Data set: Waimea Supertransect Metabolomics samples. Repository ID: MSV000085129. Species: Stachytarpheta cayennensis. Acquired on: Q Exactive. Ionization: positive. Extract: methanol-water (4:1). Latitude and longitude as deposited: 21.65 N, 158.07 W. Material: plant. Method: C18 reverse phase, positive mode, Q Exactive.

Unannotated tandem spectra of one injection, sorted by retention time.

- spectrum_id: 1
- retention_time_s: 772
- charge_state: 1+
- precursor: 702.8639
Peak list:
peak 90.9773 / 40
peak 158.9643 / 49
peak 226.9518 / 100
peak 294.9390 / 5
peak 362.9266 / 17

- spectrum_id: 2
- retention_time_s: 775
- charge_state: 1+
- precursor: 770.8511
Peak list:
peak 90.9772 / 36
peak 158.9642 / 49
peak 226.9517 / 100
peak 294.9389 / 4
peak 362.9265 / 18
peak 430.9140 / 9

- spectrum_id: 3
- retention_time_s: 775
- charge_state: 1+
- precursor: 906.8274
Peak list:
peak 90.9772 / 31
peak 158.9642 / 44
peak 226.9516 / 100
peak 362.9265 / 19
peak 430.9141 / 19

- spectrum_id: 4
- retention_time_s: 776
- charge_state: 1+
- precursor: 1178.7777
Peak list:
peak 90.9771 / 28
peak 158.9643 / 43
peak 226.9516 / 100
peak 362.9262 / 20
peak 430.9155 / 12
peak 498.8987 / 5
peak 524.8619 / 5
peak 668.6686 / 4

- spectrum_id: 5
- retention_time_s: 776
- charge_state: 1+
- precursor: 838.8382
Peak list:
peak 90.9772 / 30
peak 158.9643 / 45
peak 226.9517 / 100
peak 294.9390 / 5
peak 362.9265 / 23
peak 430.9144 / 17

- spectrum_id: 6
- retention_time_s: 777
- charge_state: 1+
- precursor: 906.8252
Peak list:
peak 90.9773 / 31
peak 158.9643 / 46
peak 226.9517 / 100
peak 294.9394 / 4
peak 362.9268 / 18
peak 430.9139 / 17

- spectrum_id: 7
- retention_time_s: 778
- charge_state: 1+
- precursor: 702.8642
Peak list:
peak 90.9772 / 38
peak 158.9642 / 48
peak 226.9517 / 100
peak 362.9264 / 17
peak 430.9142 / 5

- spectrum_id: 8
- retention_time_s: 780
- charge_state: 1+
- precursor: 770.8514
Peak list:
peak 90.9772 / 36
peak 158.9642 / 47
peak 226.9516 / 100
peak 294.9389 / 4
peak 362.9265 / 18
peak 430.9138 / 10

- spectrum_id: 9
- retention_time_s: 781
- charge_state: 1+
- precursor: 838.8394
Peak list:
peak 90.9773 / 29
peak 158.9643 / 42
peak 226.9518 / 100
peak 294.9384 / 4
peak 362.9268 / 21
peak 430.9150 / 17

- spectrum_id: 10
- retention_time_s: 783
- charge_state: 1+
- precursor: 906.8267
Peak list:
peak 90.9772 / 31
peak 158.9643 / 40
peak 226.9518 / 100
peak 362.9267 / 20
peak 430.9144 / 18

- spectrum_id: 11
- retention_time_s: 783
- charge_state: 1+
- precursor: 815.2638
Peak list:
peak 142.9388 / 52
peak 611.2997 / 100
peak 747.2708 / 15

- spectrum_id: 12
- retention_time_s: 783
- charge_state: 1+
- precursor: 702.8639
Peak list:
peak 90.9773 / 42
peak 158.9644 / 53
peak 226.9518 / 100
peak 294.9393 / 5
peak 362.9267 / 18
peak 430.9148 / 5

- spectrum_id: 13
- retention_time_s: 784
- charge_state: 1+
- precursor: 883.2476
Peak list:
peak 142.9390 / 34
peak 611.2068 / 5
peak 611.3001 / 100
peak 611.3975 / 5
peak 679.2871 / 7
peak 693.0315 / 4
peak 747.2733 / 12

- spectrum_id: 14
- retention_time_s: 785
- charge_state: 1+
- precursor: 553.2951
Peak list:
peak 101.9698 / 5
peak 142.9386 / 100
peak 195.9704 / 16
peak 263.9590 / 13
peak 423.1960 / 7

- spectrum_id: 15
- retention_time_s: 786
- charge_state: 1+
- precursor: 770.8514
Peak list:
peak 90.9773 / 36
peak 158.9643 / 48
peak 226.9518 / 100
peak 362.9266 / 19
peak 430.9152 / 9

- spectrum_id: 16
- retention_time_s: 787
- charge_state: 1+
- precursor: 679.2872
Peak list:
peak 142.9387 / 70
peak 164.9203 / 11
peak 611.2994 / 100

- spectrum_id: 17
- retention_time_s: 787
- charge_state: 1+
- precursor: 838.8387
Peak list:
peak 90.9773 / 30
peak 158.9643 / 44
peak 226.9518 / 100
peak 362.9269 / 21
peak 430.9144 / 15

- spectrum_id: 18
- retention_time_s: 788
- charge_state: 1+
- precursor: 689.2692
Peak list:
peak 142.9388 / 20
peak 164.9207 / 100
peak 232.9081 / 28

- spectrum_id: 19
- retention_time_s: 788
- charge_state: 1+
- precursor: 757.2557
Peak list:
peak 142.9387 / 18
peak 164.9207 / 100
peak 232.9082 / 33

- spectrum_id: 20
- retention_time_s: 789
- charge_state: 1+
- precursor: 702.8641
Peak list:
peak 90.9773 / 39
peak 158.9643 / 50
peak 164.9206 / 4
peak 226.9517 / 100
peak 294.9393 / 4
peak 362.9265 / 17

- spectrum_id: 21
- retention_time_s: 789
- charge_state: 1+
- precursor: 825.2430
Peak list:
peak 90.9774 / 7
peak 142.9389 / 15
peak 158.9642 / 5
peak 164.9207 / 100
peak 232.9081 / 37

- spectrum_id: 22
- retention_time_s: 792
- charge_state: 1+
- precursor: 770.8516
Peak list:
peak 90.9772 / 35
peak 158.9643 / 46
peak 226.9517 / 100
peak 362.9263 / 18
peak 430.9142 / 8

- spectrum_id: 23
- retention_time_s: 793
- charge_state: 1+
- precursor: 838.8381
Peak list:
peak 90.9773 / 31
peak 158.9643 / 45
peak 226.9518 / 100
peak 294.9393 / 5
peak 362.9265 / 21
peak 430.9141 / 16

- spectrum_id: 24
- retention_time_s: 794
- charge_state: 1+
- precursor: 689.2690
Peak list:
peak 142.9388 / 22
peak 164.9208 / 100
peak 232.9082 / 27

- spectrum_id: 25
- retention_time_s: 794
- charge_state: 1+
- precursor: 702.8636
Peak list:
peak 90.9772 / 41
peak 158.9643 / 52
peak 226.9517 / 100
peak 294.9388 / 5
peak 362.9267 / 16

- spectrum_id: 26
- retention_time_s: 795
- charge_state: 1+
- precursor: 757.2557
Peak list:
peak 142.9388 / 16
peak 164.9207 / 100
peak 232.9083 / 29

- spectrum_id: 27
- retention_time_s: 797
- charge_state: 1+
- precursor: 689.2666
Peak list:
peak 142.9387 / 17
peak 164.9208 / 100
peak 232.9081 / 27

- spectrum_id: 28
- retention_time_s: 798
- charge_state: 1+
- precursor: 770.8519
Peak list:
peak 90.9773 / 36
peak 158.9642 / 48
peak 226.9517 / 100
peak 362.9266 / 19
peak 430.9148 / 9

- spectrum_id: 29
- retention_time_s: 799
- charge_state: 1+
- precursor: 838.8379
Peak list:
peak 90.9773 / 30
peak 158.9643 / 44
peak 226.9518 / 100
peak 362.9270 / 20
peak 430.9144 / 17

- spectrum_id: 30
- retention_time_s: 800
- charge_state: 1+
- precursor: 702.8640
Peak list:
peak 90.9773 / 40
peak 158.9643 / 46
peak 226.9517 / 100
peak 294.9389 / 4
peak 362.9267 / 16
peak 430.9146 / 5
